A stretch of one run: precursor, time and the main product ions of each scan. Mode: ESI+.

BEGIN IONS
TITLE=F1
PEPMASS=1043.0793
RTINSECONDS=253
498.288 100
538.281 84
480.276 81
462.268 78
1031.593 78
516.297 67
1032.598 40
539.282 31
499.291 25
1033.585 25
481.280 25
463.269 22
517.300 18
533.329 9
482.282 8
500.292 8
1034.604 8
540.276 8
END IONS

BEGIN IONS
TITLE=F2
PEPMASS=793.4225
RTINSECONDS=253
462.264 100
538.281 51
480.274 35
463.274 26
498.293 20
539.288 16
337.248 15
516.298 13
481.269 11
520.271 10
500.212 9
560.267 8
338.251 7
464.262 6
554.251 6
499.295 6
319.236 5
482.278 4
END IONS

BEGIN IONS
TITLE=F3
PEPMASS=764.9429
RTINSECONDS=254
462.266 100
480.276 43
463.269 30
498.289 27
337.251 16
481.281 13
464.268 9
516.300 8
499.289 8
482.278 5
338.255 4
520.263 3
END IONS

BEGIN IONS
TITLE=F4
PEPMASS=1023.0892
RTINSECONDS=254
498.288 100
480.277 88
462.266 87
516.298 53
499.291 27
463.267 27
481.279 26
1013.581 24
517.302 18
1014.588 14
500.290 10
538.279 10
482.278 10
520.271 9
1015.588 9
464.267 8
518.300 6
337.251 5
END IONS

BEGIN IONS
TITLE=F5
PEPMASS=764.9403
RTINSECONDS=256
462.266 100
480.277 48
463.269 31
498.286 28
520.270 17
337.250 16
481.277 14
464.268 8
516.300 8
499.291 8
338.253 5
482.278 4
521.272 4
319.239 3
126.022 3
END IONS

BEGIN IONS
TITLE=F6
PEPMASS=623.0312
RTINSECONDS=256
623.032 100
540.006 95
477.988 35
558.016 32
475.993 21
393.970 21
455.987 20
413.974 15
415.974 14
541.010 13
331.952 11
351.958 9
289.944 8
457.982 7
291.939 6
478.990 5
353.953 5
329.958 4
END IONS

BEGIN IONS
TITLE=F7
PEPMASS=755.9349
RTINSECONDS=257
480.275 100
462.265 77
498.287 38
481.280 30
463.270 24
337.253 16
499.292 13
520.270 12
482.278 10
126.022 7
464.270 6
355.262 5
338.254 5
319.243 4
500.287 4
END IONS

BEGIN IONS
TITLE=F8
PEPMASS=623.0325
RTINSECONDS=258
540.006 100
623.031 99
477.990 40
558.019 34
393.970 23
455.987 20
475.994 20
415.975 16
413.979 15
541.008 12
331.954 10
351.960 9
289.943 9
457.981 6
353.955 6
559.022 5
287.949 5
291.939 5
END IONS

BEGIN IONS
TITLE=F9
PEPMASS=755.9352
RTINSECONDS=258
480.277 100
462.267 62
498.287 39
481.281 30
463.267 20
520.272 16
337.251 15
499.291 12
482.281 9
126.022 8
464.267 5
521.275 5
516.295 4
355.261 4
496.269 4
338.254 4
END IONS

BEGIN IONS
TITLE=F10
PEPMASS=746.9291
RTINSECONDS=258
480.277 100
481.281 32
498.289 31
462.267 13
126.022 13
499.290 9
355.262 9
482.276 9
337.250 7
463.267 3
END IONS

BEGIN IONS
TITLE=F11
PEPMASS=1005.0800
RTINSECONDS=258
498.288 100
480.277 93
462.265 34
520.269 33
499.292 30
481.281 29
995.569 28
516.295 20
996.566 14
521.277 12
463.272 10
482.278 8
500.284 8
997.577 8
464.271 6
517.299 5
514.288 5
483.278 5
END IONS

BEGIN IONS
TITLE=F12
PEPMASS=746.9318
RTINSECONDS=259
480.278 100
481.281 33
498.289 26
126.021 17
462.267 11
355.261 10
482.279 9
337.254 8
499.291 8
463.273 4
END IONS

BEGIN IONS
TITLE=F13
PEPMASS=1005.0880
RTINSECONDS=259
480.277 100
498.288 99
520.270 43
462.267 39
499.289 34
481.280 32
995.570 32
996.576 19
516.300 18
521.274 14
500.292 12
482.276 12
997.576 11
463.266 10
517.303 9
515.313 6
514.280 5
512.271 4
END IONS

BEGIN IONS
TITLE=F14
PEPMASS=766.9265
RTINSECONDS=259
520.271 100
462.266 88
480.274 79
498.285 37
521.271 27
481.282 27
337.251 23
463.267 23
499.292 13
126.021 11
464.268 10
522.277 9
482.282 7
148.005 7
538.285 6
355.265 6
500.285 6
516.289 6
END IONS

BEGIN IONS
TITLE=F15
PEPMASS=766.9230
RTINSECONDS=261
520.269 100
480.277 77
462.265 47
498.288 34
521.269 28
481.283 27
463.267 17
499.288 13
126.021 12
337.253 11
522.269 9
482.282 8
355.261 7
515.314 7
148.001 6
520.150 4
538.272 4
502.255 4
END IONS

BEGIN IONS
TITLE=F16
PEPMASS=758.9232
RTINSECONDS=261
480.278 100
520.268 48
462.265 45
498.288 36
481.280 30
463.270 16
521.271 16
337.251 13
482.277 11
499.289 11
126.022 9
148.004 6
355.263 5
464.269 5
522.274 4
500.289 3
338.249 3
END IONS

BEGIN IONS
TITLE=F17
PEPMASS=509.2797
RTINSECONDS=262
126.022 100
148.004 77
480.277 70
337.250 52
462.267 49
355.261 45
481.282 20
319.242 19
463.270 18
338.256 14
502.249 11
356.263 10
208.061 9
227.140 8
128.020 8
213.165 6
255.173 6
211.147 6
END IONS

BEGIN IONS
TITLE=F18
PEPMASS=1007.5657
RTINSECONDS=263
480.275 100
498.287 99
520.269 53
462.266 33
499.292 28
481.282 26
514.284 26
995.572 25
521.272 17
996.567 14
496.272 13
516.298 12
463.270 10
500.286 9
997.566 9
515.301 8
482.284 8
522.279 5
END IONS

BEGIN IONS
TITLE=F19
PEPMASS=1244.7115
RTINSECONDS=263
498.287 100
995.564 86
480.279 77
996.582 48
481.285 30
997.568 30
499.290 23
520.272 16
482.285 15
997.493 12
998.577 11
483.282 10
462.269 9
521.274 9
500.283 7
996.439 7
498.166 6
481.223 5
END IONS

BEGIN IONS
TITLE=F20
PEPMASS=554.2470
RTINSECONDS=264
554.243 100
536.241 21
148.006 11
552.236 11
337.248 9
126.022 9
518.221 9
537.237 8
534.206 6
480.277 5
208.059 5
165.128 5
535.325 5
147.087 5
299.069 5
200.151 4
249.147 4
520.239 4
END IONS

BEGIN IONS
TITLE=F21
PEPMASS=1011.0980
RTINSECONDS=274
464.282 100
522.286 83
482.293 44
465.285 31
523.287 29
500.302 18
483.298 15
514.281 11
999.596 11
466.281 10
504.270 8
462.268 7
524.291 7
496.270 6
501.310 6
498.287 5
480.278 5
1000.607 5
END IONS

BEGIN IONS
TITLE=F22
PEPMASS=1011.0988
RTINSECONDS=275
464.281 100
522.285 79
482.293 43
465.287 33
523.291 24
500.306 18
483.294 13
514.282 11
999.604 9
524.287 9
466.282 8
504.278 7
462.268 7
1000.607 6
501.302 6
498.290 6
496.268 6
516.300 5
END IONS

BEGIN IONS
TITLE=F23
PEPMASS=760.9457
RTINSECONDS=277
464.282 100
522.284 54
465.285 30
504.277 23
486.264 23
523.291 16
482.294 13
466.282 10
487.267 6
524.290 6
505.279 6
483.298 4
506.278 4
462.266 3
500.302 3
148.005 3
END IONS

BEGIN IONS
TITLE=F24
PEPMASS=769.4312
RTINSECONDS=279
464.282 100
522.284 50
465.283 33
504.277 20
486.263 13
482.285 13
523.281 11
466.288 9
339.262 6
538.284 5
502.233 5
524.282 5
505.286 5
522.199 5
487.276 5
483.283 5
208.064 4
467.272 4
END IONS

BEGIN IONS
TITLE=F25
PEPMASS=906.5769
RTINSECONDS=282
464.282 100
465.285 28
466.285 10
482.292 9
339.269 5
201.163 3
END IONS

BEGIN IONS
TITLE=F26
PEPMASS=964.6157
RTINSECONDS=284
464.281 100
465.285 28
482.294 12
466.280 8
500.307 6
483.297 3
339.267 3
END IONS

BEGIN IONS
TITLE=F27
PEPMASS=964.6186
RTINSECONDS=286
464.281 100
465.284 29
482.295 13
466.287 10
500.298 8
483.291 5
339.266 4
END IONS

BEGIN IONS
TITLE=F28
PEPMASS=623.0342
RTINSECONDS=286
540.008 100
623.033 81
477.989 40
558.020 30
393.971 26
475.994 23
455.988 21
415.974 16
413.976 16
331.957 12
541.011 11
351.963 10
289.947 8
353.954 7
457.988 6
333.946 5
329.957 5
395.966 5
END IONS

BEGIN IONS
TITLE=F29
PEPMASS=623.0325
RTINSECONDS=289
540.006 100
623.034 100
477.991 47
608.318 29
558.019 29
475.995 27
393.970 24
455.990 23
541.006 14
415.968 14
483.297 13
331.951 13
413.975 12
351.962 10
289.941 6
269.938 6
478.984 6
395.968 6
END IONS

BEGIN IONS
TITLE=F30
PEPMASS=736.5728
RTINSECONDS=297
254.247 100
255.256 19
395.240 17
367.243 13
255.219 12
379.226 11
272.263 10
393.216 9
254.197 9
389.234 9
391.216 8
392.272 7
390.226 7
355.259 7
351.207 6
107.086 6
380.252 6
381.222 6
END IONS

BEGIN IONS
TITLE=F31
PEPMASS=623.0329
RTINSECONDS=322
540.005 100
623.031 85
477.987 36
558.017 35
322.271 33
455.985 22
393.972 21
475.993 18
413.975 13
415.973 13
323.278 11
541.006 10
331.952 10
351.961 10
457.983 7
333.950 6
282.275 6
287.946 6
END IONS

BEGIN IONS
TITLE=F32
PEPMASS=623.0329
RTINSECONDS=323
322.270 100
623.033 79
540.006 77
477.990 29
558.016 28
323.272 26
476.001 20
455.987 20
393.973 17
413.980 13
415.976 10
541.009 10
331.949 8
282.280 8
351.958 7
478.982 6
289.945 5
395.967 5
END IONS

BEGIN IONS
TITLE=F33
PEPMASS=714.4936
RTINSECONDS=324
282.277 100
283.280 21
252.266 10
413.270 5
264.269 5
300.289 4
322.272 3
END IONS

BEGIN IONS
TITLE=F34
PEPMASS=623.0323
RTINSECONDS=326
540.006 100
623.031 87
477.990 51
322.271 40
558.016 33
393.971 26
475.998 23
413.976 21
455.986 20
331.954 20
541.011 14
415.974 13
329.958 8
323.268 8
353.957 7
478.987 7
204.974 6
287.947 6
END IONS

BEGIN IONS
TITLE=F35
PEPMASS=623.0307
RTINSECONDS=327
540.006 100
623.033 93
477.988 39
558.019 32
393.969 30
455.986 24
475.993 22
413.973 17
415.975 16
331.954 13
541.006 12
351.962 11
289.946 8
457.984 8
322.271 7
353.954 7
333.946 6
395.961 6
END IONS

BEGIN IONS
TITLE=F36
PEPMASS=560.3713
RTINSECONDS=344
560.369 100
148.005 18
542.304 16
184.075 9
135.121 9
397.304 7
417.258 7
287.115 7
282.273 6
558.248 6
558.325 6
416.291 6
161.134 5
244.142 5
283.153 5
543.304 5
102.080 5
238.162 5
END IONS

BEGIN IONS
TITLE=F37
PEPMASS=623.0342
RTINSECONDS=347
540.005 100
623.032 97
299.256 52
477.989 41
558.019 35
475.996 25
393.970 24
455.984 19
415.979 17
331.952 13
413.976 13
541.004 12
300.263 11
165.090 10
351.964 8
457.979 7
289.945 6
373.964 6
END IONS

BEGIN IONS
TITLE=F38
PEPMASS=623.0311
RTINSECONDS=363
540.006 100
623.030 86
558.016 37
477.991 33
475.989 23
393.972 18
455.989 18
413.979 17
299.259 15
415.974 13
541.005 12
331.958 10
165.090 10
457.986 8
351.961 8
329.957 8
333.948 7
289.946 6
END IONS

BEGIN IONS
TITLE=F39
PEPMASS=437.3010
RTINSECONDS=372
437.302 100
135.044 11
283.255 11
120.080 9
262.246 7
139.125 7
342.301 7
118.962 7
194.154 6
435.287 6
124.125 6
153.146 6
435.197 6
122.101 6
117.063 5
END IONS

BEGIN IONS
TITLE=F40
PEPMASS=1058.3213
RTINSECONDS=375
644.008 100
318.110 11
644.989 11
437.309 10
645.032 8
1032.439 8
548.216 6
568.182 6
206.071 5
643.874 5
540.019 5
512.243 5
486.250 5
1054.537 5
END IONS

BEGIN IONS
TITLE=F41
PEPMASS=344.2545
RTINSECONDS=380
296.212 100
283.265 38
264.267 14
327.059 13
297.207 13
283.230 12
284.275 11
342.185 11
296.146 10
283.185 9
210.103 8
125.099 7
133.091 6
297.054 6
251.178 6
328.081 6
149.107 6
201.132 5
END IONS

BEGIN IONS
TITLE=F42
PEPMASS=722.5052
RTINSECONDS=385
291.231 100
247.203 80
133.084 51
308.255 43
177.111 34
184.073 33
248.208 27
165.091 22
335.259 22
147.081 17
705.487 14
292.237 13
149.098 13
273.226 13
209.116 12
191.105 11
309.267 10
284.175 9
END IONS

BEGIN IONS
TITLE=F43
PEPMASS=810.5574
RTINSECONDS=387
184.073 100
291.232 62
133.086 41
247.205 28
177.110 26
810.545 15
165.093 14
408.212 13
163.110 9
133.064 9
793.526 7
487.266 7
175.098 7
131.075 7
273.216 7
386.215 7
289.248 6
121.068 6
END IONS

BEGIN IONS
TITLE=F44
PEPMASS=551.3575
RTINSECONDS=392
551.354 100
184.072 44
104.108 8
185.077 3
125.003 2
367.324 2
199.097 1
532.376 1
END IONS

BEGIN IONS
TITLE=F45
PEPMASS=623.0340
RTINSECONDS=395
540.003 100
623.032 98
477.989 51
558.016 34
475.999 28
455.990 26
393.971 21
413.980 18
541.013 16
289.944 14
415.973 14
351.956 13
331.953 12
411.979 10
478.992 10
291.936 9
395.966 8
457.987 7
END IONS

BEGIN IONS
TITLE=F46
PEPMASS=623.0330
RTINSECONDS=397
623.031 100
540.006 89
477.989 36
558.019 31
393.974 28
475.995 23
415.974 19
455.989 15
413.974 14
331.956 13
541.014 10
125.995 10
478.988 7
351.956 7
289.948 7
353.951 7
539.910 6
287.945 6
END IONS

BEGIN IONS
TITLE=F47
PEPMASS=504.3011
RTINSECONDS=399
195.003 100
264.227 21
310.294 8
196.006 8
434.223 6
311.310 6
133.090 4
215.175 4
181.035 4
184.066 3
445.255 3
491.231 3
381.280 3
END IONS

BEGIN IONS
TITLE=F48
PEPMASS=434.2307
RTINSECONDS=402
434.230 100
125.003 4
153.130 3
120.048 3
275.208 3
357.233 3
180.111 3
362.258 3
184.071 3
186.024 3
END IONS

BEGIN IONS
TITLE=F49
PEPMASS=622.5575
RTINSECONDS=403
322.270 100
323.273 19
540.006 5
END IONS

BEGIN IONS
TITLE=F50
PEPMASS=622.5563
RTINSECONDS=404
322.270 100
323.274 19
540.007 11
477.989 4
558.018 4
475.997 3
END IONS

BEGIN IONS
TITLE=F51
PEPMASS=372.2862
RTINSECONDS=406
311.294 100
312.299 35
312.259 7
106.060 6
311.226 6
310.265 6
123.117 5
313.303 5
115.088 4
169.070 4
370.354 4
178.136 4
END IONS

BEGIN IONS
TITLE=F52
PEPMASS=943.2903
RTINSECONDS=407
322.268 100
644.015 18
323.261 18
422.230 6
264.065 5
95.088 4
322.185 4
343.298 4
462.756 4
293.149 4
217.036 4
904.340 4
184.069 3
541.198 3
458.123 3
END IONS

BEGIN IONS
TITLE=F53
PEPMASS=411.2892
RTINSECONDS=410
147.081 100
173.097 36
121.066 24
411.288 20
135.118 17
159.078 14
187.111 13
171.083 11
195.119 11
343.233 11
147.998 10
227.140 9
123.122 8
229.154 8
161.079 7
161.099 7
197.135 7
203.175 7
END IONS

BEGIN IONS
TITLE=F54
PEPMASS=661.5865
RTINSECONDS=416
348.284 100
336.286 62
349.292 19
337.281 15
184.076 9
337.102 7
349.229 7
313.256 4
337.219 4
155.014 3
END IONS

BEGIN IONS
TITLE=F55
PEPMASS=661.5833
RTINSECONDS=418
348.286 100
336.284 67
349.286 28
337.287 16
184.076 9
184.057 5
349.224 5
337.108 4
336.237 4
641.366 3
336.204 3
349.146 3
350.273 3
END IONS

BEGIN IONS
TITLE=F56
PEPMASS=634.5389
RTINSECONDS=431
353.262 100
304.261 28
354.268 18
184.069 9
264.267 8
632.475 8
355.254 5
351.247 5
351.219 4
305.250 4
200.957 3
282.285 3
END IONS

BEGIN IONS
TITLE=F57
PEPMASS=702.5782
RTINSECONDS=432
304.260 100
421.305 30
184.073 24
305.261 18
439.311 13
422.310 8
440.319 4
END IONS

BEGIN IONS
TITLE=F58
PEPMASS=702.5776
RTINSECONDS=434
304.258 100
184.072 57
421.306 20
305.259 17
439.313 10
422.309 9
440.321 6
185.075 4
END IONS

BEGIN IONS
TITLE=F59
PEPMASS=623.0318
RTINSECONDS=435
540.006 100
623.033 93
477.988 45
558.013 30
393.969 25
475.989 20
455.984 20
415.974 19
413.975 14
331.948 11
540.989 11
457.975 9
394.970 8
349.215 7
478.991 7
395.965 7
311.947 6
352.946 6
END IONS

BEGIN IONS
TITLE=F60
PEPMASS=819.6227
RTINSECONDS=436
184.074 100
421.306 72
439.309 31
422.304 22
185.076 10
440.311 8
439.264 6
423.314 6
462.340 5
186.075 3
184.018 3
422.221 3
END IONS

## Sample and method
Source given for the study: animalia
Mass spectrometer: maXis
Preparation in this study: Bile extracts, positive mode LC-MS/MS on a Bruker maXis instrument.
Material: bile
Method: positive mode LC-MS/MS, maXis
Project: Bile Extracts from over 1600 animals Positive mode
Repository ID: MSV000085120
